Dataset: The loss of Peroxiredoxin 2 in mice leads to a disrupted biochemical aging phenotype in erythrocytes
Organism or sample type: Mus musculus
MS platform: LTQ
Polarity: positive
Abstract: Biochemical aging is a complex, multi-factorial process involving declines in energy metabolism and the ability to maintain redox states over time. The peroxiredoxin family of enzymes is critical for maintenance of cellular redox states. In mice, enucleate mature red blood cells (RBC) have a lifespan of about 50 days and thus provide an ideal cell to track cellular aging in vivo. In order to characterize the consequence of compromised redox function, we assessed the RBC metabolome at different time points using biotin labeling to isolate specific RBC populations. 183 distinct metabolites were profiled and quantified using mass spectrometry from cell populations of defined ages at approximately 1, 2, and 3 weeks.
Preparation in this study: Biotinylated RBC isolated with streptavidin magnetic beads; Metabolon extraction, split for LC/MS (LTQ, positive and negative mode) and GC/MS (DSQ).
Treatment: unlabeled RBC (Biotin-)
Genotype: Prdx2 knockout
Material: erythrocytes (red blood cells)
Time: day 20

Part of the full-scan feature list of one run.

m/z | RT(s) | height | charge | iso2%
894.6 | 350 | 1.3e4 | - | -
827.3 | 350 | 1.1e4 | - | -
846.1 | 350 | 1.1e4 | - | -
852.2 | 350 | 9.7e3 | - | -
518.4 | 350 | 8.3e3 | - | -
556.4 | 350 | 7.9e3 | - | -
375.3 | 350 | 4.5e4 | - | -
413.0 | 350 | 3.3e4 | - | -
373.3 | 350 | 2.3e4 | - | -
853.3 | 350 | 1.8e4 | - | -
148.3 | 350 | 1.7e4 | - | -
866.3 | 350 | 1.5e4 | - | -
176.2 | 350 | 1.5e4 | - | -
538.2 | 350 | 1.5e4 | - | -
339.3 | 350 | 1.4e4 | - | -
411.7 | 351 | 6.0e4 | - | -
897.7 | 351 | 4.1e4 | 1 | -
667.6 | 351 | 2.3e4 | 1 | -
209.1 | 351 | 2.2e4 | - | -
179.2 | 351 | 1.8e4 | - | -
194.2 | 351 | 1.6e4 | - | -
258.2 | 351 | 1.6e4 | - | -
958.7 | 351 | 1.4e4 | - | -
679.5 | 351 | 1.3e4 | - | -
321.6 | 351 | 1.0e4 | - | -
606.1 | 351 | 1.0e4 | - | -
253.2 | 351 | 9.9e3 | - | -
162.2 | 351 | 7.2e3 | - | -
814.5 | 351 | 2.7e4 | - | -
888.0 | 351 | 2.4e4 | - | -
645.4 | 351 | 2.3e4 | - | -
848.6 | 351 | 2.3e4 | - | -
175.1 | 351 | 2.2e4 | - | -
554.3 | 351 | 2.2e4 | - | -
357.3 | 351 | 2.0e4 | - | -
598.4 | 351 | 1.8e4 | - | -
379.4 | 351 | 1.7e4 | - | -
843.5 | 351 | 1.6e4 | - | -
227.2 | 351 | 1.5e4 | - | -
502.2 | 351 | 1.4e4 | - | -
211.1 | 351 | 1.4e4 | - | -
506.3 | 351 | 8.1e3 | - | -
636.3 | 351 | 7.9e3 | - | -
927.6 | 351 | 7.6e3 | - | -
577.5 | 351 | 7.5e3 | - | -
768.4 | 352 | 6.7e4 | 1 | -
284.3 | 352 | 6.4e4 | 1 | 25
601.5 | 352 | 3.9e4 | 1 | -
882.5 | 352 | 3.1e4 | - | -
672.0 | 352 | 2.5e4 | - | -
902.5 | 352 | 2.5e4 | - | -
706.3 | 352 | 2.3e4 | - | -
345.3 | 352 | 2.1e4 | - | -
216.2 | 352 | 2.0e4 | - | -
257.2 | 352 | 1.9e4 | - | -
342.1 | 352 | 1.5e4 | - | -
241.2 | 352 | 1.3e4 | - | -
115.2 | 352 | 9.6e3 | - | -
226.3 | 352 | 9.2e3 | - | -
420.1 | 352 | 4.2e4 | - | -
867.5 | 352 | 4.1e4 | - | -
579.8 | 352 | 3.8e4 | - | -
435.2 | 352 | 3.7e4 | - | -
900.3 | 352 | 3.4e4 | 1 | -
477.9 | 352 | 3.3e4 | - | -
194.6 | 352 | 2.3e4 | - | -
604.2 | 352 | 2.2e4 | - | -
914.2 | 352 | 2.2e4 | - | -
287.3 | 352 | 2.0e4 | - | -
732.7 | 352 | 1.9e4 | - | -
159.1 | 352 | 1.6e4 | - | -
242.2 | 352 | 1.6e4 | - | -
259.2 | 352 | 1.4e4 | - | -
439.1 | 352 | 1.3e4 | - | -
706.8 | 352 | 1.2e4 | - | -
443.6 | 352 | 1.2e4 | - | -
191.1 | 352 | 1.2e4 | - | -
276.1 | 352 | 1.1e4 | - | -
714.0 | 352 | 1.1e4 | - | -
909.8 | 352 | 1.0e4 | - | -
305.3 | 352 | 1.0e4 | - | -
261.2 | 352 | 1.0e4 | - | -
612.4 | 352 | 7.8e3 | - | -
441.4 | 352 | 3.6e4 | - | -
888.3 | 352 | 2.6e4 | 1 | -
673.0 | 352 | 2.2e4 | - | -
427.4 | 352 | 2.1e4 | - | -
579.2 | 352 | 1.8e4 | - | -
316.1 | 352 | 1.7e4 | - | -
269.3 | 352 | 1.7e4 | - | -
906.6 | 352 | 1.6e4 | - | -
471.4 | 352 | 1.5e4 | - | -
447.3 | 352 | 1.5e4 | - | -
228.2 | 352 | 1.5e4 | - | -
351.9 | 352 | 1.4e4 | - | -
232.1 | 352 | 1.4e4 | - | -
614.2 | 352 | 1.3e4 | - | -
131.2 | 352 | 1.3e4 | - | -
274.2 | 352 | 1.3e4 | - | -
432.5 | 352 | 1.3e4 | - | -
911.0 | 352 | 1.2e4 | - | -
683.1 | 352 | 1.1e4 | - | -
677.2 | 352 | 1.1e4 | - | -
861.1 | 352 | 1.1e4 | - | -
862.6 | 352 | 8.7e3 | - | -
591.4 | 352 | 8.7e3 | - | -
522.6 | 352 | 7.4e3 | - | -
623.7 | 353 | 4.5e4 | 1 | -
557.4 | 353 | 4.4e4 | 1 | 23
184.2 | 353 | 2.8e4 | - | -
403.4 | 353 | 2.5e4 | - | -
466.2 | 353 | 2.3e4 | - | -
400.3 | 353 | 2.2e4 | - | -
926.3 | 353 | 2.1e4 | - | -
283.3 | 353 | 1.7e4 | - | -
459.4 | 353 | 1.7e4 | - | -
235.2 | 353 | 1.6e4 | - | -
883.5 | 353 | 1.5e4 | 1 | -
381.4 | 353 | 1.5e4 | - | -
302.2 | 353 | 1.5e4 | - | -
219.2 | 353 | 1.3e4 | - | -
347.7 | 353 | 1.3e4 | - | -
468.2 | 353 | 1.3e4 | - | -
663.4 | 353 | 1.3e4 | - | -
239.2 | 353 | 1.2e4 | - | -
874.4 | 353 | 1.1e4 | - | -
306.4 | 353 | 1.1e4 | - | -
319.3 | 353 | 1.1e4 | - | -
918.5 | 353 | 9.5e3 | - | -
134.2 | 353 | 9.2e3 | - | -
934.2 | 353 | 7.9e3 | - | -
266.1 | 353 | 7.6e3 | - | -
516.6 | 353 | 6.7e3 | - | -
510.3 | 353 | 6.1e4 | 1 | -
926.7 | 353 | 4.7e4 | - | -
535.6 | 353 | 3.7e4 | - | -
903.5 | 353 | 2.5e4 | - | -
830.2 | 353 | 2.4e4 | - | -
876.3 | 353 | 2.3e4 | - | -
791.5 | 353 | 2.3e4 | - | -
792.6 | 353 | 2.2e4 | - | -
823.3 | 353 | 2.0e4 | - | -
626.5 | 353 | 1.9e4 | 1 | -
734.6 | 353 | 1.5e4 | - | -
561.5 | 353 | 1.4e4 | - | -
490.3 | 353 | 1.4e4 | - | -
912.5 | 353 | 1.2e4 | - | -
628.7 | 353 | 1.2e4 | - | -
675.5 | 353 | 1.2e4 | - | -
562.7 | 353 | 1.1e4 | - | -
143.2 | 353 | 1.1e4 | - | -
751.1 | 353 | 8.9e3 | - | -
503.4 | 354 | 6.8e4 | 1 | -
818.5 | 354 | 6.0e4 | 1 | -
519.9 | 354 | 4.7e4 | 1 | -
513.5 | 354 | 3.3e4 | 1 | -
404.3 | 354 | 2.9e4 | - | -
463.9 | 354 | 2.9e4 | - | -
256.2 | 354 | 2.4e4 | - | -
793.6 | 354 | 2.2e4 | - | -
643.8 | 354 | 1.9e4 | - | -
445.2 | 354 | 1.9e4 | - | -
334.3 | 354 | 1.8e4 | - | -
465.2 | 354 | 1.8e4 | - | -
548.5 | 354 | 1.7e4 | - | -
780.7 | 354 | 1.6e4 | - | -
524.5 | 354 | 1.6e4 | - | -
481.1 | 354 | 1.5e4 | - | -
569.3 | 354 | 1.5e4 | - | -
505.9 | 354 | 1.5e4 | - | -
688.6 | 354 | 1.4e4 | - | -
260.1 | 354 | 1.3e4 | - | -
689.9 | 354 | 1.3e4 | - | -
333.3 | 354 | 1.2e4 | - | -
533.5 | 354 | 9.8e3 | - | -
726.2 | 354 | 7.6e3 | - | -
436.0 | 354 | 5.9e4 | 1 | -
492.1 | 354 | 4.9e4 | - | -
823.9 | 354 | 3.7e4 | - | -
773.5 | 354 | 3.1e4 | 1 | -
439.4 | 354 | 2.5e4 | - | -
817.6 | 354 | 2.4e4 | - | -
133.1 | 354 | 1.9e4 | - | -
647.3 | 354 | 1.7e4 | - | -
310.3 | 354 | 1.7e4 | - | -
248.1 | 354 | 1.4e4 | - | -
312.3 | 354 | 1.2e4 | - | -
746.5 | 354 | 1.1e4 | - | -
282.2 | 354 | 1.1e4 | - | -
249.2 | 354 | 1.0e4 | - | -
275.2 | 354 | 1.0e4 | - | -
894.7 | 354 | 9.8e3 | - | -
756.8 | 354 | 7.9e3 | - | -
385.3 | 355 | 3.6e4 | - | -
776.4 | 355 | 3.1e4 | - | -
240.2 | 355 | 2.2e4 | - | -
212.2 | 355 | 2.2e4 | - | -
956.2 | 355 | 2.2e4 | - | -
860.6 | 355 | 2.1e4 | - | -
877.4 | 355 | 2.0e4 | 1 | -
